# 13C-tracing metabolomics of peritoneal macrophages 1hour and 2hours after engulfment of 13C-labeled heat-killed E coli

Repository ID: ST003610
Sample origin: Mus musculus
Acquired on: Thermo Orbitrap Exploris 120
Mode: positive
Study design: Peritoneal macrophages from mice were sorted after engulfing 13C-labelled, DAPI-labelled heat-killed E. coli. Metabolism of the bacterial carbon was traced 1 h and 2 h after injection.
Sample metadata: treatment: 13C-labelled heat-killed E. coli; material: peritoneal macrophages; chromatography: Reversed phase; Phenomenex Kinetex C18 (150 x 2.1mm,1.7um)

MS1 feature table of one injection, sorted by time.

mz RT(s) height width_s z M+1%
519.139 201 1.4e5 6 1 52
557.095 201 6.8e4 6 1 55
540.159 201 1.9e5 6 1 29
543.118 201 1.3e5 5 - -
713.493 201 4.6e4 17 - -
195.102 201 4.0e4 23 - -
542.121 201 2.3e5 6 - -
449.825 201 6.1e4 2 - -
174.077 201 4.1e4 7 - -
181.014 201 3.9e4 21 - -
90.977 201 8.0e5 22 - -
181.988 201 3.8e4 2 - -
306.895 201 3.7e4 19 - -
112.520 202 1.2e5 4 - -
670.468 202 1.1e5 3 1 43
675.423 202 8.8e4 3 1 50
187.984 202 4.0e4 3 - -
698.499 202 8.2e4 3 1 40
544.118 202 5.0e4 6 - -
400.764 203 3.9e4 16 - -
238.907 203 3.6e4 30 - -
691.511 203 9.5e4 18 - -
243.136 203 5.7e4 3 - -
206.104 203 4.3e4 24 - -
128.118 203 9.0e5 3 - -
87.092 203 8.4e5 3 - -
153.113 203 6.9e5 10 - -
101.035 203 4.6e5 5 - -
99.092 203 2.5e5 3 - -
179.129 203 2.1e5 6 - -
98.072 203 2.0e5 3 - -
152.118 203 1.9e5 3 - -
181.145 203 1.6e5 3 - -
114.103 203 1.5e5 3 - -
101.108 203 1.2e5 3 - -
152.082 203 9.4e4 6 - -
170.092 203 9.0e4 5 - -
165.077 203 8.9e4 16 - -
142.134 203 8.6e4 3 - -
76.039 203 8.4e4 3 - -
195.160 203 5.4e4 4 - -
220.119 203 5.1e4 7 - -
191.093 203 5.0e4 12 - -
237.182 203 4.9e4 5 - -
168.149 203 4.6e4 14 - -
127.123 203 4.3e4 4 - -
149.095 203 3.9e4 3 - -
420.885 203 3.6e4 5 - -
124.051 204 5.4e4 10 - -
121.076 204 3.7e4 2 - -
123.079 204 5.4e5 6 - -
168.113 204 4.6e4 23 - -
180.149 204 4.5e4 5 - -
529.408 204 3.8e4 3 - -
208.156 204 1.3e5 3 - -
75.100 204 4.1e4 10 - -
167.129 205 4.2e5 5 1 7
152.101 205 5.0e4 6 - -
169.108 205 1.7e5 1 - -
112.095 205 4.6e4 6 - -
113.090 205 4.2e4 5 - -
716.523 205 4.0e4 15 - -
205.145 205 4.4e4 18 - -
690.507 206 2.2e5 20 - -
112.520 206 9.1e4 4 - -
700.557 206 4.5e4 2 - -
701.560 206 4.5e4 20 - -
227.104 206 4.2e4 6 - -
441.355 207 8.4e4 2 - -
183.160 207 5.8e4 18 - -
171.160 207 4.3e4 15 - -
609.416 207 4.6e4 8 - -
214.141 207 4.0e4 36 - -
144.113 207 5.4e4 8 - -
127.123 207 5.0e4 6 - -
130.134 207 4.5e4 11 - -
407.848 207 4.4e4 21 - -
130.098 207 4.2e4 4 - -
85.040 208 7.9e4 2 - -
776.233 208 6.1e4 3 - -
777.234 208 5.1e4 4 1 65
743.576 208 4.3e4 28 - -
142.991 208 5.9e4 68 - -
781.188 208 4.4e4 3 - -
787.508 208 3.8e4 14 - -
113.090 208 3.9e4 5 - -
187.098 208 3.7e4 5 - -
112.520 209 1.1e5 2 - -
381.352 209 5.8e4 5 - -
156.150 209 4.5e4 13 - -
286.907 209 3.7e4 14 - -
764.523 209 2.2e5 13 - -
703.546 209 3.9e4 22 - -
770.510 209 3.9e4 12 - -
404.236 209 3.6e4 9 - -
112.095 209 4.9e4 4 - -
100.040 210 4.1e4 3 - -
786.505 210 7.5e4 13 - -
750.624 210 4.2e4 23 - -
509.364 210 3.8e4 5 - -
742.538 210 3.6e4 2 - -
207.160 210 3.9e4 11 - -
178.134 210 3.9e4 27 - -
230.140 210 4.5e4 32 - -
765.526 211 1.1e5 13 - -
217.105 211 6.9e4 28 - -
98.080 211 3.7e4 5 - -
741.055 211 4.1e4 12 - -
169.108 211 1.8e5 1 - -
214.109 212 6.2e4 5 - -
174.090 212 5.8e4 13 - -
183.088 212 3.7e4 9 - -
553.390 212 4.1e5 9 1 35
531.408 212 1.5e5 9 1 34
836.615 212 4.6e4 16 - -
576.466 213 9.1e4 6 1 40
112.520 213 1.0e5 3 - -
168.132 213 4.5e4 11 - -
778.574 214 4.1e4 11 - -
186.077 214 5.0e4 12 - -
398.842 214 4.2e4 17 - -
112.520 215 1.1e5 2 - -
216.124 215 8.9e4 2 - -
232.156 215 4.6e4 11 - -
274.177 215 4.5e4 6 - -
234.171 215 4.5e4 11 - -
791.575 215 4.4e4 2 - -
112.095 215 4.1e4 8 - -
551.411 215 4.1e4 10 - -
203.129 215 3.7e4 4 - -
157.145 215 3.7e4 2 - -
258.146 215 3.7e4 4 - -
825.483 216 3.8e4 11 - -
156.077 216 6.6e4 5 - -
127.123 216 4.9e4 4 - -
814.573 216 4.3e4 7 - -
165.113 216 4.2e5 14 1 10
179.129 216 2.3e5 9 - -
192.124 216 2.2e5 9 - -
152.118 216 2.2e5 8 - -
190.109 216 1.9e5 11 - -
206.140 216 1.7e5 11 - -
176.093 216 1.4e5 4 - -
204.124 216 1.4e5 11 - -
191.129 216 9.6e4 13 - -
233.151 216 9.1e4 11 - -
220.156 216 8.9e4 6 - -
221.151 216 8.9e4 12 - -
219.135 216 7.7e4 8 - -
231.135 216 7.1e4 8 - -
707.500 216 6.4e4 8 - -
193.108 216 5.7e4 8 - -
215.104 216 5.6e4 11 - -
187.098 216 5.4e4 6 - -
174.077 216 5.1e4 10 - -
241.120 216 5.0e4 9 - -
208.119 216 4.3e4 13 - -
227.104 216 3.9e4 12 - -
283.263 216 3.6e4 7 - -
163.098 217 7.8e5 9 1 9
123.079 217 6.6e5 5 - -
140.082 217 5.2e5 3 - -
161.082 217 4.3e5 3 - -
149.082 217 3.5e5 9 - -
179.093 217 2.8e5 4 - -
95.061 217 2.8e5 4 - -
175.098 217 2.4e5 5 - -
177.113 217 2.3e5 11 - -
178.109 217 2.0e5 9 - -
202.109 217 1.8e5 5 - -
138.066 217 1.8e5 9 - -
181.145 217 1.7e5 11 - -
200.093 217 1.5e5 3 - -
188.093 217 1.4e5 4 - -
167.093 217 1.3e5 8 - -
160.074 217 1.2e5 4 - -
96.068 217 1.2e5 2 - -
121.064 217 9.6e4 5 - -
189.113 217 9.5e4 5 - -
176.106 217 8.6e4 4 - -
216.125 217 8.4e4 3 - -
82.048 217 8.3e4 11 - -
164.118 217 8.3e4 5 - -
218.140 217 8.1e4 7 - -
235.167 217 7.7e4 4 - -
229.120 217 7.7e4 11 - -
100.063 217 7.4e4 4 - -
177.077 217 7.1e4 5 - -
173.082 217 6.7e4 8 - -
159.067 217 6.6e4 4 - -
218.104 217 5.6e4 3 - -
214.109 217 5.3e4 3 - -
220.119 217 5.2e4 11 - -
162.090 217 5.1e4 13 - -
191.093 217 5.1e4 8 - -
429.373 217 4.7e4 6 - -
125.084 217 4.4e4 2 - -
141.066 217 4.2e4 10 - -
139.074 217 3.9e4 3 - -
72.044 217 3.8e4 4 - -
